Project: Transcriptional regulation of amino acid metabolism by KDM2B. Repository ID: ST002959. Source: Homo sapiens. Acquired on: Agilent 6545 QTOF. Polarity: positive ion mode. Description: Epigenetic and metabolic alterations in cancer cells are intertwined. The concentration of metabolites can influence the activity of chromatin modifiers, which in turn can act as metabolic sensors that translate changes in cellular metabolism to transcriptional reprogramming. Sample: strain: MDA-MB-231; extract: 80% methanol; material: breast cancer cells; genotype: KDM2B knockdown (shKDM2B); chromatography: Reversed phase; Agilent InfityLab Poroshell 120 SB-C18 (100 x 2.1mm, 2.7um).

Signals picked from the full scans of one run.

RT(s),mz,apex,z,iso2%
223,91.039,2.0e5,-,-
223,351.041,1.8e5,1,-
224,117.102,5.1e5,-,-
225,281.113,9.5e5,1,-
225,295.095,2.6e5,1,-
227,267.097,1.5e6,-,-
227,194.048,1.1e6,-,-
227,298.114,2.0e5,1,-
227,260.160,4.1e5,-,-
227,378.132,1.5e5,1,-
230,380.111,2.2e5,1,-
231,247.128,8.9e5,-,-
232,185.973,2.2e5,-,-
232,162.991,2.1e5,-,-
232,594.261,1.6e5,3,-
233,86.060,3.8e5,-,-
233,304.149,2.2e5,1,-
233,483.120,1.6e5,1,-
234,193.987,2.2e5,-,-
234,248.148,1.9e5,-,-
235,204.123,2.9e5,-,-
235,235.110,6.2e5,-,-
235,376.171,2.1e5,-,-
236,144.065,1.1e6,-,-
237,272.160,1.9e5,-,-
237,219.133,3.0e5,-,-
237,215.139,2.1e5,-,-
237,153.091,1.8e5,-,-
237,265.013,1.7e5,-,-
237,415.117,1.6e5,-,-
238,266.010,7.2e5,1,48
238,714.233,4.5e5,1,-
238,191.146,2.8e5,-,-
238,125.060,2.2e5,-,-
238,584.393,1.6e5,1,-
239,94.042,1.4e6,-,-
239,91.055,1.3e6,1,-
239,109.065,7.1e5,-,-
239,430.082,6.5e5,1,-
239,549.155,6.3e5,1,-
239,211.144,5.2e5,-,-
239,105.070,4.3e5,-,-
239,86.097,3.8e5,-,-
239,353.146,2.9e5,-,-
239,148.075,2.3e5,-,-
239,283.013,2.2e5,-,-
239,385.083,2.2e5,-,-
239,515.217,1.9e5,-,-
239,297.029,1.5e6,1,-
239,250.093,1.3e6,-,-
239,93.070,7.4e5,-,-
239,293.116,4.0e5,-,-
239,311.008,3.4e5,-,-
239,534.190,2.6e5,-,-
239,270.006,2.2e5,-,-
239,143.070,2.1e5,-,-
239,585.131,1.8e5,-,-
239,369.111,1.7e5,-,-
240,271.074,3.1e5,-,-
240,420.052,1.9e5,-,-
241,491.143,4.5e5,-,-
241,408.175,1.5e5,-,-
241,152.128,2.4e5,-,-
242,127.050,1.2e6,-,-
242,243.097,3.5e5,-,-
243,246.144,3.2e5,-,-
245,211.107,7.3e5,1,-
245,152.070,1.9e5,-,-
246,203.138,1.6e5,-,-
246,260.160,1.8e5,-,-
247,434.123,8.0e5,1,3
247,543.174,1.6e5,1,-
248,265.121,6.7e5,1,-
248,206.102,3.0e5,-,-
248,234.133,2.9e5,-,-
248,102.970,2.8e5,-,-
249,194.117,5.2e5,-,-
249,221.092,5.0e5,-,-
249,222.133,2.6e5,-,-
249,376.170,2.5e5,-,-
249,167.971,2.0e5,-,-
249,472.239,1.8e5,1,-
250,86.060,3.6e5,-,-
251,376.567,6.9e5,3,-
252,310.127,3.5e5,-,-
252,564.347,2.7e5,2,-
252,332.180,3.1e5,1,-
252,235.168,1.8e5,-,-
252,326.083,1.6e5,-,-
254,295.128,7.4e5,-,-
254,311.123,3.1e5,-,-
256,192.086,1.9e5,-,-
257,227.102,3.4e5,-,-
257,370.166,1.8e5,2,-
257,251.077,5.2e5,1,-
257,162.991,2.6e5,-,-
257,296.134,2.1e5,-,-
258,134.996,8.0e5,-,-
258,261.144,4.0e5,-,-
258,160.096,3.8e5,-,-
259,247.128,1.1e6,-,-
259,439.181,5.2e5,1,-
260,90.092,2.7e5,-,-
263,263.069,1.6e5,-,-
263,331.125,1.5e5,2,-
264,260.160,1.1e6,1,-
264,354.078,2.4e5,1,7
265,483.120,3.4e5,1,12
265,449.223,1.7e5,1,-
266,434.122,2.1e5,1,-
266,204.086,1.7e5,-,-
267,254.068,2.6e5,-,-
267,234.133,1.6e5,-,-
267,352.694,4.3e5,2,-
268,276.100,1.9e5,2,-
269,223.107,4.3e5,-,-
270,260.160,8.5e5,1,-
270,310.088,2.3e5,-,-
271,422.249,3.4e5,1,-
271,335.197,3.0e5,-,-
271,367.187,2.2e5,-,-
271,258.073,2.0e5,-,-
271,447.214,1.7e5,-,-
271,319.034,1.5e6,-,-
271,461.209,7.2e5,1,-
271,184.096,6.8e5,-,-
271,492.138,5.2e5,-,-
271,320.043,4.7e5,1,45
271,90.055,3.8e5,-,-
271,307.186,2.9e5,1,-
271,304.069,2.8e5,-,-
271,305.055,2.3e5,-,-
271,98.023,2.1e5,-,-
271,439.228,1.8e5,-,-
271,518.269,1.6e5,1,-
272,290.175,8.1e5,-,-
272,245.117,5.6e5,-,-
272,309.005,2.1e5,-,-
273,346.160,1.8e5,-,-
274,189.123,1.1e6,-,-
276,209.102,1.8e5,-,-
276,254.159,1.6e5,-,-
277,273.638,1.8e5,-,-
279,240.180,6.8e5,-,-
279,212.149,6.2e5,-,-
279,302.195,4.4e5,1,-
279,243.133,1.0e6,1,-
279,180.159,7.8e5,-,-
280,152.128,1.3e6,-,-
280,135.101,7.6e5,-,-
280,493.195,2.1e5,1,-
280,449.223,1.7e5,1,-
284,382.196,3.8e5,1,-
284,194.007,2.7e5,-,-
286,295.077,2.1e5,1,-
286,483.120,2.7e5,1,9
288,120.065,2.7e5,-,-
288,332.180,2.1e5,1,-
288,274.175,1.6e5,-,-
289,146.117,1.3e6,-,-
289,276.100,2.9e5,2,-
290,239.106,3.8e5,1,-
290,231.170,3.3e5,-,-
290,208.063,3.0e5,-,-
291,90.092,3.0e5,-,-
292,206.102,5.8e5,1,-
292,384.114,1.8e5,1,-
293,203.139,1.8e5,-,-
294,152.070,1.7e5,-,-
294,323.090,1.5e5,-,-
294,235.111,8.3e5,1,4
294,412.710,1.9e5,2,-
296,161.981,4.0e5,-,-
296,229.155,1.5e5,-,-
297,146.081,2.5e5,-,-
298,234.133,2.8e5,-,-
300,180.159,1.5e6,1,-
300,135.101,1.5e6,-,-
301,260.160,4.5e5,1,-
301,224.166,3.0e5,-,-
302,238.107,3.4e5,-,-
304,202.086,2.7e5,-,-
304,146.117,7.0e5,-,-
305,159.113,1.6e6,-,-
305,280.128,1.2e6,1,-
305,197.128,3.5e5,-,-
305,247.128,2.0e5,-,-
306,133.079,1.4e6,-,-
306,243.182,3.9e5,2,-
306,158.096,2.3e5,-,-
306,205.003,2.2e5,-,-
306,188.128,1.5e5,-,-
307,367.150,7.7e5,1,3
307,113.060,4.6e5,-,-
307,131.070,1.8e5,-,-
307,142.159,1.7e5,-,-
308,119.085,3.9e5,-,-
308,288.195,3.5e5,-,-
308,91.039,2.5e5,-,-
308,436.228,1.8e5,1,-
309,294.173,5.7e5,2,-
309,467.695,1.8e5,2,-
309,293.116,1.6e5,-,-
310,165.112,3.1e5,-,-
310,420.319,2.9e5,-,-
310,204.123,2.6e5,-,-
312,294.144,1.4e6,-,-
312,474.701,2.1e5,2,-
312,129.054,1.9e5,-,-
312,131.961,1.6e5,-,-
312,118.065,1.6e6,-,-
312,144.080,1.3e6,-,-
312,304.014,8.8e5,-,-
312,305.021,5.7e5,1,49
312,250.154,4.2e5,-,-
312,142.065,2.2e5,-,-
312,431.168,1.7e5,-,-
313,227.079,1.3e6,1,-
313,289.049,6.7e5,-,-
313,86.097,5.2e5,-,-
313,203.081,4.0e5,-,-
313,336.040,2.8e5,1,-
313,143.072,2.8e5,-,-
313,200.091,2.8e5,-,-
313,221.092,2.7e5,-,-
313,91.055,2.6e5,1,-
313,237.087,2.6e5,-,-
313,258.008,2.1e5,-,-
313,235.107,2.1e5,-,-
313,462.098,1.8e5,-,-
313,251.102,1.6e5,-,-
314,117.102,5.3e5,-,-
314,223.107,2.9e5,-,-
314,160.075,2.5e5,-,-
314,158.084,5.7e5,-,-
314,295.165,4.9e5,-,-
314,104.107,3.7e5,-,-
316,231.170,9.0e5,-,-
316,357.110,1.7e5,1,-
316,190.107,1.6e5,-,-
317,247.144,2.1e5,-,-
317,160.097,1.9e5,-,-
318,338.204,1.4e6,3,-
318,506.804,5.0e5,2,-
318,177.980,2.4e5,-,-
318,168.008,2.1e5,-,-
319,428.747,3.1e5,2,-
319,127.039,7.5e5,-,-
319,234.079,6.5e5,-,-
319,229.118,3.4e5,-,-
320,326.207,1.7e5,-,-
321,274.175,4.1e5,1,-
321,347.191,3.6e5,-,-
321,86.060,3.2e5,-,-
321,244.154,1.9e5,-,-
324,190.053,4.0e5,-,-
325,192.069,1.4e6,1,-
325,237.127,5.4e5,-,-
325,166.984,5.2e5,-,-
326,324.093,1.0e6,1,6
326,136.062,1.0e6,-,-
326,338.108,4.3e5,-,-
326,307.132,3.2e5,1,6
326,323.096,2.6e5,-,-
326,356.119,1.6e5,-,-
326,503.734,1.6e5,-,-
326,340.088,2.7e5,1,-
326,109.101,2.3e5,-,-
327,281.113,1.2e6,1,-
328,310.149,2.1e5,1,-
329,152.128,4.8e5,-,-
329,180.159,3.8e5,-,-
329,413.202,1.6e5,1,-
329,424.207,1.9e5,1,-
330,192.065,9.2e5,-,-
330,293.116,4.2e5,1,-
331,277.118,4.1e5,-,-
331,234.133,2.0e5,-,-
331,181.028,1.5e5,-,-
332,270.154,2.4e5,1,-
334,229.154,1.6e5,-,-
334,284.206,4.5e5,1,-
334,1094.447,4.4e5,1,-
334,1094.192,4.1e5,2,-
334,875.756,3.9e5,-,-
334,875.959,3.7e5,-,-
334,875.557,3.5e5,1,-
334,876.158,2.2e5,-,-
334,1093.942,1.9e5,1,-
334,875.356,1.5e5,1,-
335,332.181,1.6e5,1,-
336,234.079,5.2e5,-,-
336,125.039,2.1e5,-,-
337,377.184,9.8e5,1,-
338,393.180,1.3e6,1,4
338,178.053,8.2e5,-,-
338,195.079,3.1e5,-,-
338,204.101,3.1e5,2,-
339,258.662,8.3e5,2,-
340,261.144,1.2e6,-,-
341,95.086,1.8e5,-,-
342,279.137,1.1e6,1,-
342,486.749,2.5e5,2,-
342,293.152,1.9e5,1,-
342,263.142,1.7e5,-,-
347,269.095,6.1e5,1,4
347,204.123,2.7e5,-,-
348,216.123,1.9e5,-,-
348,295.165,1.6e5,1,-
349,152.070,1.7e5,-,-
351,421.255,1.9e5,1,-
352,247.074,6.9e5,-,-
352,120.081,6.8e5,-,-
353,130.159,1.2e6,1,-
354,129.091,8.4e5,-,-
354,160.133,8.3e5,-,-
354,268.103,2.3e5,-,-
354,157.133,1.5e6,-,-
354,147.101,2.2e5,-,-
354,190.107,2.0e5,-,-
354,419.197,1.8e5,2,-
354,524.957,1.6e5,3,-
355,302.159,2.1e5,1,-
355,167.106,1.6e5,-,-
355,155.070,1.5e5,-,-
356,333.155,2.9e5,-,-
356,246.169,7.2e5,-,-
358,205.987,2.1e5,-,-
359,173.028,1.3e6,-,-
359,181.038,1.7e5,-,-
359,527.180,2.0e5,1,-
359,252.089,1.9e5,-,-
360,185.974,5.2e5,-,-
360,143.106,2.5e5,-,-
360,238.074,2.5e5,-,-
360,103.131,1.6e5,-,-
361,149.997,2.1e5,-,-
361,601.335,1.6e5,1,-
361,191.971,1.6e5,-,-
361,187.971,1.6e5,-,-
361,217.096,6.8e5,-,-
361,457.253,2.1e5,2,-
362,225.123,8.7e5,1,-
362,109.065,2.1e5,-,-
362,94.042,2.0e5,-,-
363,194.007,3.6e5,-,-
363,168.980,2.1e5,-,-
363,265.154,2.0e5,-,-
364,470.617,1.8e5,3,-
365,292.175,3.0e5,-,-
365,644.336,2.7e5,1,-
365,264.143,2.7e5,-,-
365,697.995,1.9e5,3,-
365,248.033,1.8e5,-,-
366,103.087,4.0e5,-,-
366,247.074,3.2e5,-,-
366,167.118,3.0e5,-,-
369,104.964,3.3e5,-,-
369,136.989,1.2e6,-,-
369,354.175,2.3e5,1,-
370,218.138,2.5e5,-,-
370,158.096,1.9e5,-,-
371,533.779,7.0e5,2,-
371,424.170,6.0e5,1,-
371,172.006,5.5e5,-,-
373,338.170,3.6e5,1,-
373,254.102,3.2e5,-,-
374,413.140,2.7e5,1,-
375,83.086,2.0e5,-,-
375,322.142,1.8e5,1,-
375,213.112,1.5e5,-,-
376,295.165,7.5e5,1,-
376,260.149,3.0e5,1,-
377,653.306,1.4e6,2,-
377,221.577,5.5e5,2,-
377,329.149,2.9e5,1,-
377,314.180,2.3e5,1,-
377,267.097,1.7e5,-,-
379,283.175,5.3e5,1,-
379,358.196,3.0e5,1,-
379,328.232,2.2e5,-,-
379,232.118,1.9e5,-,-
379,466.267,1.7e5,2,-
379,466.517,1.6e5,-,-
380,116.071,1.2e6,-,-
380,304.175,4.7e5,1,-
380,245.185,2.8e5,-,-
380,230.138,2.2e5,-,-
380,185.081,2.1e5,-,-
382,520.238,1.7e5,2,-
383,136.076,6.5e5,-,-
383,261.126,4.6e5,-,-
383,263.142,3.5e5,-,-
383,293.152,2.0e5,-,-
384,304.191,1.0e6,-,-
384,259.133,6.2e5,-,-
384,104.071,4.7e5,-,-
384,202.107,4.0e5,-,-
384,256.114,3.9e5,-,-
384,216.123,3.2e5,-,-
